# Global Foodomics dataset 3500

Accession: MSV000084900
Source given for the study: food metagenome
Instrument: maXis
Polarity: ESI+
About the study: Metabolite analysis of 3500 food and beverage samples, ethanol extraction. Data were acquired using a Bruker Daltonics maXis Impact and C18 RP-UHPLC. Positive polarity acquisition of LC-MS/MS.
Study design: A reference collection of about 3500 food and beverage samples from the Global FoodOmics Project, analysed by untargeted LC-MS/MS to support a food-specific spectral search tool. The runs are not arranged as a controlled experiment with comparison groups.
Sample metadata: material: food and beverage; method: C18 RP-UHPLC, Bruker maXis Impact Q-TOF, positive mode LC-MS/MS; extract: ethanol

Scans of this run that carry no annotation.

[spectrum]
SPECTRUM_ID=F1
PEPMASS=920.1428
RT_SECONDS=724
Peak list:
309.2749;6, 916.6186;4
920.1468;100

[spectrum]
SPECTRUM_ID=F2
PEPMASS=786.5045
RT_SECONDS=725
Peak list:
120.9654;25, 145.9976;6
164.0069;60, 184.0716;24
415.2215;5, 433.2289;4
487.2229;8, 623.5036;38
624.5063;16, 625.5152;6
645.4840;100, 646.4907;51
647.4893;13, 649.5225;6
663.4926;8, 664.5052;4
743.4625;59, 744.4678;34
745.4745;8, 786.5064;71

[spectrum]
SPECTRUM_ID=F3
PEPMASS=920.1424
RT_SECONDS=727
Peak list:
919.6431;71, 920.1426;100

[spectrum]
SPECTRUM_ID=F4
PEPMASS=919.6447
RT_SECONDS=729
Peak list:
309.2790;8, 915.6265;4
919.6421;100

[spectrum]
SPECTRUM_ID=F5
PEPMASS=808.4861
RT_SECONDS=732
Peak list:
167.9781;8, 184.0718;5
373.2115;5, 480.2552;6
552.2461;5, 671.5049;4
805.5576;4, 808.4839;100

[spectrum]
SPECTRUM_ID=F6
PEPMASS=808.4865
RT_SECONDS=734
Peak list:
146.9766;5, 167.9821;6
184.0704;5, 185.9877;7
301.2121;4, 373.2098;6
487.2170;7, 488.2395;5
552.2481;9, 806.8790;4
808.4843;100

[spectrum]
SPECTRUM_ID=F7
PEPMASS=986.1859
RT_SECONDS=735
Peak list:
309.2703;5, 986.1857;100

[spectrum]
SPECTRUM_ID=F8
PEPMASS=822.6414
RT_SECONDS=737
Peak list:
184.0725;6, 685.4223;3
822.6446;100

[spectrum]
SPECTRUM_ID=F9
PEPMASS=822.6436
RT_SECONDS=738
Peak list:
184.0716;7, 685.4286;7
822.6441;100

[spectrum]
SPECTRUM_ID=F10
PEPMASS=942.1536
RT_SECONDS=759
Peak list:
309.2762;7, 942.1573;100

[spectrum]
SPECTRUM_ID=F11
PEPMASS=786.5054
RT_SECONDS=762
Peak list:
120.9648;29, 145.9967;4
164.0077;68, 184.0717;26
239.2336;5, 313.2702;6
415.2218;10, 487.2224;11
623.5007;48, 624.5075;16
625.5056;5, 645.4865;100
646.4896;45, 647.4971;10
649.5234;9, 664.4919;5
743.4621;48, 744.4631;31
745.4610;10, 786.5057;74

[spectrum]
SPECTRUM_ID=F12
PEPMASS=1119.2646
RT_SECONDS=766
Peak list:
309.2735;5, 1116.7509;4
1119.2672;100

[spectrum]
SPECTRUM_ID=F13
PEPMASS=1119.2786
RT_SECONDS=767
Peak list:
1117.7511;5, 1119.2720;100

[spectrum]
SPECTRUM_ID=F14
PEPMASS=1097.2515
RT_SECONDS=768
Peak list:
309.2789;4, 1093.7238;4
1094.7382;4, 1097.2534;100

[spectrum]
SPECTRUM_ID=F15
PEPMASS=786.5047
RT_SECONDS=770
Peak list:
120.9645;35, 145.9982;5
164.0071;63, 184.0739;8
313.2766;4, 415.2219;7
487.2203;10, 623.5036;34
624.5051;19, 625.5056;8
645.4845;100, 646.4902;69
647.4948;13, 649.5227;9
650.5267;5, 663.4924;10
664.4980;6, 743.4619;63
744.4695;29, 745.4588;7
786.5060;69

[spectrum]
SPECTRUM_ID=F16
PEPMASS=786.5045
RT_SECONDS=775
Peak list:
120.9652;24, 145.9953;3
164.0074;62, 184.0726;4
415.2213;6, 487.2250;6
623.5037;35, 624.5092;16
625.5096;3, 645.4852;100
646.4884;45, 647.4910;11
649.5331;4, 663.4945;7
743.4633;52, 744.4661;28
745.4725;7, 784.4821;3
786.5046;76

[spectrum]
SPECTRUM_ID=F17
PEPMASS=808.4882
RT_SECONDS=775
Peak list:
164.0070;3, 167.9770;5
184.0701;4, 185.9878;3
301.2084;3, 373.2105;5
415.2211;5, 480.2455;4
481.2444;2, 487.2238;5
509.2046;2, 552.2458;5
553.2552;2, 649.5137;2
671.5027;7, 672.5081;3
769.4817;3, 808.4877;100

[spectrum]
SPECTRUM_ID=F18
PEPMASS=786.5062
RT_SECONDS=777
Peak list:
120.9649;26, 145.9949;7
164.0072;57, 184.0712;7
415.2192;7, 433.2311;5
487.2180;5, 623.5065;34
624.5054;15, 645.4849;100
646.4894;54, 647.4943;9
649.5164;4, 663.4941;4
743.4641;53, 744.4656;27
745.4655;6, 784.4886;5
786.5059;80

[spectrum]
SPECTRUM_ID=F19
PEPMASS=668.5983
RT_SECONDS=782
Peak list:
668.5959;100

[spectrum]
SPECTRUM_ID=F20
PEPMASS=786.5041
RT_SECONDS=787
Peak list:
120.9649;23, 145.9965;5
164.0071;56, 184.0724;27
415.2211;6, 487.2226;6
623.5035;35, 624.5062;18
625.5121;3, 645.4850;100
646.4895;46, 647.4914;8
649.5189;21, 650.5220;6
663.4939;5, 743.4622;53
744.4667;26, 745.4654;6
786.5052;75

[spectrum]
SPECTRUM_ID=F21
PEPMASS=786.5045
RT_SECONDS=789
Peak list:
120.9646;23, 145.9969;5
164.0069;54, 184.0723;51
415.2237;7, 433.2328;4
487.2220;7, 623.5029;32
624.5058;15, 645.4856;100
646.4885;44, 647.4924;11
649.5189;21, 650.5226;6
663.4989;4, 664.4999;3
743.4632;53, 744.4670;24
745.4656;6, 786.5049;70

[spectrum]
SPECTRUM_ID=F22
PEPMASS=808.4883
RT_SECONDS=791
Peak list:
146.9795;4, 167.9778;4
184.0722;100, 185.0748;10
373.2119;3, 487.2195;3
769.4836;3, 805.5571;6
808.4874;47

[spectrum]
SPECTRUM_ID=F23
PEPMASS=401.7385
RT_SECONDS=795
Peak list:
115.9610;19, 117.9588;12
118.9670;3, 131.9745;4
133.9696;6, 136.9289;6
148.9624;5, 154.9411;7
210.9668;5, 247.9292;4
250.9377;4, 331.9564;3
367.1936;100, 368.1963;19
369.2030;4, 373.9556;4
385.2060;4, 393.9697;6
